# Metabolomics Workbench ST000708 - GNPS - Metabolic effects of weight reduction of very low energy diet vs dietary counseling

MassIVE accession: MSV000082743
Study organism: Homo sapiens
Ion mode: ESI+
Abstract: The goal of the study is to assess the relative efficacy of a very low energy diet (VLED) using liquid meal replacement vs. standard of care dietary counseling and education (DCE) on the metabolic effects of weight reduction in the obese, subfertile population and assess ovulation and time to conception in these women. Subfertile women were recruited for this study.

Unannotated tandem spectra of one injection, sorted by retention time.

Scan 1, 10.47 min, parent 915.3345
609.867:5 610.873:45 611.880:49 612.885:33 613.892:13 614.893:2 912.416:1 915.333:100

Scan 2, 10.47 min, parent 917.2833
611.879:15 612.884:100 613.891:71 614.894:10 914.414:3

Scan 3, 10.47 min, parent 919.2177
612.887:7 613.892:64 614.896:100 615.899:9

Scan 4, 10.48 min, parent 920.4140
612.885:3 613.892:35 614.896:84 615.898:100 616.900:5 917.410:2

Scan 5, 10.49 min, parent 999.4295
100.112:3 102.131:2 613.890:3 773.894:1 917.273:4 924.289:2 924.325:3 924.352:1 924.378:1 999.421:100

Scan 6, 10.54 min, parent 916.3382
610.875:4 611.880:38 612.886:35 613.890:14 614.895:1 916.341:100

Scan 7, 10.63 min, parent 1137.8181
266.998:4 281.050:8 341.018:10 355.070:29 356.070:5 371.102:29 372.101:6 429.088:17 430.089:4 445.120:17 446.122:5 503.108:4 519.138:3 1137.823:100

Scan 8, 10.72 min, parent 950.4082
612.884:2 613.889:23 614.896:2 644.941:3 645.949:44 646.950:4 950.409:100

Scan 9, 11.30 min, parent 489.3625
133.084:5 147.066:5 204.978:5 223.064:9 295.191:6 317.108:13 341.006:8 347.188:6 359.203:5 360.204:5 369.346:5 429.097:7 472.333:45 489.363:100

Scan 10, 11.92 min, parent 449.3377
59.063:100 102.126:6

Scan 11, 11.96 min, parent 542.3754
101.061:5 196.974:4 206.998:4 222.989:6 225.006:21 235.026:11 253.035:9 477.290:6 495.286:5 495.306:6 507.332:61 524.351:4 525.359:23 542.379:100

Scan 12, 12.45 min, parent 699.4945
429.248:1 579.534:20 601.516:23 697.240:1 699.493:100

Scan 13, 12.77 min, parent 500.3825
59.051:4 102.129:10 117.091:6 175.136:8 196.983:6 233.172:2 374.974:8 465.289:11 482.310:1 483.306:1 483.349:43 483.394:1 483.441:5 500.378:100

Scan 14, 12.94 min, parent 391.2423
71.087:3 113.133:2 121.028:2 149.023:100 167.033:13 261.148:2 279.159:8

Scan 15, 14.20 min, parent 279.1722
54.988:2 98.976:100 121.028:4 149.023:100 158.012:2 158.996:39 159.032:67 167.033:3 173.051:3 201.046:33 205.086:8 219.053:16 219.090:18

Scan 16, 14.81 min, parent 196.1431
54.940:4 69.963:13 71.942:10 112.050:12 113.951:100 131.962:3 154.098:13 154.977:96 179.103:3 196.144:28

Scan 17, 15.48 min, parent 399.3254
129.055:1 173.096:5 180.979:2 199.075:9 255.194:2 256.963:12 279.061:1 299.162:11 312.187:2 338.969:37 339.155:4 363.302:2 381.316:23 399.325:100

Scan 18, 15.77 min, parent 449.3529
59.063:100 102.128:3

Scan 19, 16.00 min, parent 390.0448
229.180:16 266.997:13 268.995:15 271.939:21 304.971:18 329.959:15 348.992:13 355.069:89 355.286:100 357.067:17 373.095:39 373.182:14 373.259:14 373.309:23

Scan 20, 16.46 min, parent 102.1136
58.068:15 60.048:100 60.084:32 72.083:3 74.098:12

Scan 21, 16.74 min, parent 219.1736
54.989:6 98.976:100 158.996:14 159.032:35 203.143:7 219.174:30

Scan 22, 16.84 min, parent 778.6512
193.016:4 209.010:2 221.047:19 237.043:4 461.298:4 473.330:27 491.336:3 701.556:4 725.607:9 725.638:3 743.621:100 760.655:3 761.626:15 778.657:79

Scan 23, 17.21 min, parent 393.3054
57.073:3 71.087:5 113.132:3 114.137:2 149.023:100 150.026:95 151.028:60 167.033:11 168.037:11 169.039:10 263.156:3 272.938:2 280.162:8 281.163:10

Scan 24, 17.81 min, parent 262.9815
82.999:17 101.008:24 101.949:10 104.992:43 142.974:4 143.018:13 143.055:39 162.005:5 180.977:8 203.036:4 203.077:17 203.112:25 221.098:4 262.981:100

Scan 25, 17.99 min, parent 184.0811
82.999:100 84.083:8 101.009:46 101.108:12 101.952:5 111.002:3 124.024:58 125.109:3 142.052:4 142.096:4 143.021:5 143.055:48 161.067:3 184.080:36

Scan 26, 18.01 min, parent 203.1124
82.999:100 101.009:75 101.952:9 102.091:16 111.006:4 119.022:3 125.025:5 141.076:3 143.019:18 143.055:86 161.097:9 161.968:4 185.090:3 203.109:37

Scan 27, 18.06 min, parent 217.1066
54.988:7 98.976:100 111.045:6 114.918:25 115.955:4 128.069:5 155.083:4 156.928:9 157.018:39 158.012:6 158.941:7 174.939:7 200.120:8 217.108:34

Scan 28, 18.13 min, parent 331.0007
91.054:23 92.059:15 98.984:96 149.024:31 150.024:21 174.991:14 176.986:38 177.005:9 229.927:12 252.997:55 254.991:25 271.932:12 314.144:50 331.000:100

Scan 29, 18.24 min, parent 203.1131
60.050:7 82.998:100 101.009:59 101.022:12 102.093:21 141.065:6 143.018:27 143.033:8 143.055:67 143.071:9 161.963:7 170.115:7 185.115:7 203.114:24

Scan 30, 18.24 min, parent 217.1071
54.989:15 71.953:8 83.057:6 98.976:100 98.991:22 114.918:44 115.960:8 155.070:19 157.015:53 157.045:6 158.012:12 173.077:16 200.136:9 217.105:33

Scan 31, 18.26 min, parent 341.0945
132.926:7 165.067:6 174.971:5 214.954:13 214.987:6 215.028:6 218.973:4 220.941:5 228.091:6 240.147:4 258.932:4 296.868:14 296.959:12 341.094:100

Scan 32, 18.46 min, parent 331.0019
91.055:31 92.058:15 98.985:100 149.022:35 150.026:32 174.990:18 176.987:36 205.084:8 206.087:19 252.999:31 255.001:29 313.275:7 314.146:53 331.002:77

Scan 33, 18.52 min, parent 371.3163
57.072:10 83.052:10 101.059:17 111.045:24 129.055:100 147.065:34 223.017:12 241.184:11 250.968:11 259.188:14 266.996:14 354.369:39 355.059:31 371.319:74

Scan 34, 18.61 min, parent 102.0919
58.068:2 60.048:100 60.084:8 102.093:68

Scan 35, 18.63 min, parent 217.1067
98.976:100 114.918:15 115.961:8 138.958:6 154.929:5 155.069:5 155.084:7 156.937:6 156.968:6 157.017:41 158.014:12 159.020:6 173.078:12 217.109:51

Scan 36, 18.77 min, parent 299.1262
96.952:17 130.939:68 153.014:6 187.001:100 194.928:8 216.948:18 238.913:7 239.009:6 240.978:5 243.062:37 256.959:6 257.969:9 280.929:7 299.127:56

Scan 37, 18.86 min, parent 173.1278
55.060:4 69.964:6 71.942:5 71.951:4 89.035:49 95.920:9 112.922:73 113.950:35 131.082:91 154.932:39 154.975:33 155.069:8 156.079:4 173.128:100
